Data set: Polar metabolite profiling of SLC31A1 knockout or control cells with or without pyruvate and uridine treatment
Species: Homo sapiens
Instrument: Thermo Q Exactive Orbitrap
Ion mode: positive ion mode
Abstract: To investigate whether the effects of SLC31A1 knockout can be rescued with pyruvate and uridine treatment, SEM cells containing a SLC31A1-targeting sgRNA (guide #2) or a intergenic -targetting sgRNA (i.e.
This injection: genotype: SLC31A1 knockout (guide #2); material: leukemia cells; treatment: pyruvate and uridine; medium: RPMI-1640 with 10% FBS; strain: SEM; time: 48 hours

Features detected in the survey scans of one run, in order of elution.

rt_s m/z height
668 299.037 5.4e4
668 542.116 3.9e4
670 288.071 1.0e5
670 467.020 8.6e4
670 808.020 4.8e4
670 482.002 3.5e4
670 168.066 3.0e4
670 457.057 3.0e4
671 112.051 1.7e5
671 353.086 6.6e4
671 807.039 5.8e4
671 427.097 4.5e4
671 441.980 3.8e4
673 426.006 3.6e5
673 354.083 2.4e5
673 422.091 4.9e4
673 560.123 4.8e4
673 172.116 3.6e4
673 496.110 3.5e4
674 359.038 6.6e4
674 410.090 3.8e4
674 505.119 3.6e4
676 346.087 2.8e5
676 403.084 7.5e4
676 458.114 5.8e4
676 823.425 5.3e4
676 216.050 4.1e4
676 485.090 3.8e4
676 303.032 3.8e4
676 618.146 3.1e4
677 185.111 2.0e5
677 706.221 1.1e5
677 310.076 9.7e4
677 823.592 5.6e4
677 276.118 4.2e4
679 383.092 1.8e5
679 746.095 1.6e5
679 363.053 1.0e5
679 202.119 8.5e4
679 175.144 7.3e4
679 618.319 6.8e4
679 267.119 6.7e4
679 420.084 6.7e4
679 447.074 6.6e4
679 521.113 6.6e4
679 467.114 6.1e4
679 291.032 5.9e4
679 480.133 4.9e4
679 329.048 4.5e4
679 444.077 3.7e4
679 189.040 3.5e4
679 364.122 3.4e4
679 469.129 3.4e4
679 425.092 3.2e4
679 493.058 3.1e4
679 290.269 3.0e4
680 472.129 2.6e5
680 706.078 1.7e5
680 507.097 1.6e5
680 645.128 1.5e5
680 618.194 1.2e5
680 236.124 1.2e5
680 344.108 1.0e5
680 369.053 8.3e4
680 174.998 8.0e4
680 199.108 7.0e4
680 988.309 6.3e4
680 374.091 5.4e4
680 126.055 4.4e4
680 384.112 3.8e4
680 360.052 3.6e4
680 248.124 3.6e4
682 328.087 1.4e5
682 247.045 1.4e5
682 225.072 5.8e4
682 234.061 4.9e4
682 207.061 4.8e4
682 430.119 4.1e4
682 132.102 3.8e4
682 310.112 3.6e4
682 740.006 3.5e4
684 242.642 4.4e5
684 443.051 3.2e5
684 247.056 2.5e5
684 165.051 1.7e5
684 618.069 1.4e5
684 617.943 1.3e5
684 465.032 1.3e5
684 315.067 1.1e5
684 124.041 9.9e4
684 323.045 9.8e4
684 484.276 9.0e4
684 200.041 8.5e4
684 706.507 7.1e4
684 988.109 6.2e4
684 486.125 6.0e4
684 301.066 5.8e4
684 190.035 5.5e4
684 830.672 5.5e4
684 171.029 4.9e4
684 446.093 4.5e4
684 506.077 4.4e4
684 154.098 4.0e4
684 987.908 3.8e4
684 331.065 3.8e4
684 375.001 3.3e4
684 163.075 3.0e4
685 236.052 3.5e5
685 213.036 1.5e5
685 238.038 1.4e5
685 254.062 1.1e5
685 82.014 9.5e4
685 460.078 6.8e4
685 286.055 5.6e4
685 156.991 5.0e4
685 141.051 4.7e4
685 316.065 4.5e4
685 500.161 3.9e4
685 252.029 3.9e4
685 270.002 3.1e4
687 706.364 9.8e4
687 165.068 9.5e4
687 274.041 7.8e4
687 434.091 7.4e4
687 417.064 6.1e4
687 705.791 4.8e4
687 330.990 3.4e4
687 478.087 3.3e4
687 287.038 3.3e4
687 823.927 3.3e4
688 190.119 1.4e5
688 705.934 8.9e4
688 194.030 5.6e4
688 289.066 4.6e4
688 556.148 4.4e4
688 372.016 3.3e4
688 409.076 3.1e4
688 344.990 3.0e4
690 428.082 2.3e5
690 410.072 1.1e5
690 445.096 7.5e4
690 211.019 6.4e4
690 388.047 6.3e4
690 354.101 5.1e4
690 193.009 3.3e4
690 395.081 3.0e4
691 359.059 1.1e5
691 617.818 1.0e5
691 427.086 7.7e4
691 255.009 6.1e4
691 510.144 3.8e4
691 433.038 3.8e4
693 203.150 3.4e5
693 117.114 8.8e4
693 207.109 5.6e4
693 540.101 4.5e4
693 557.125 4.2e4
693 603.140 3.5e4
693 116.107 3.2e4
694 613.154 2.9e5
694 376.086 1.7e5
694 495.095 9.3e4
694 590.088 9.1e4
694 616.158 5.5e4
694 404.117 4.8e4
694 259.092 4.3e4
696 454.096 1.7e5
696 220.093 1.0e5
696 490.140 1.0e5
697 619.162 3.8e5
697 343.065 6.2e4
697 355.065 5.2e4
697 630.147 3.3e4
699 409.096 2.4e5
699 491.063 4.4e4
699 514.120 3.7e4
699 274.056 3.5e4
699 333.021 3.0e4
700 263.087 2.8e5
700 411.112 2.7e5
700 312.092 2.6e5
700 249.072 1.9e5
700 245.077 1.3e5
700 277.055 9.7e4
700 389.032 8.4e4
700 259.021 4.3e4
700 142.939 3.8e4
702 486.108 1.5e5
702 340.122 1.4e5
702 183.029 1.1e5
702 532.131 6.7e4
702 716.978 6.7e4
702 215.081 4.2e4
703 114.055 3.2e4
705 547.973 4.4e5
705 384.076 3.3e5
705 208.093 3.1e5
705 506.944 2.7e5
705 523.972 1.5e5
705 337.076 7.3e4
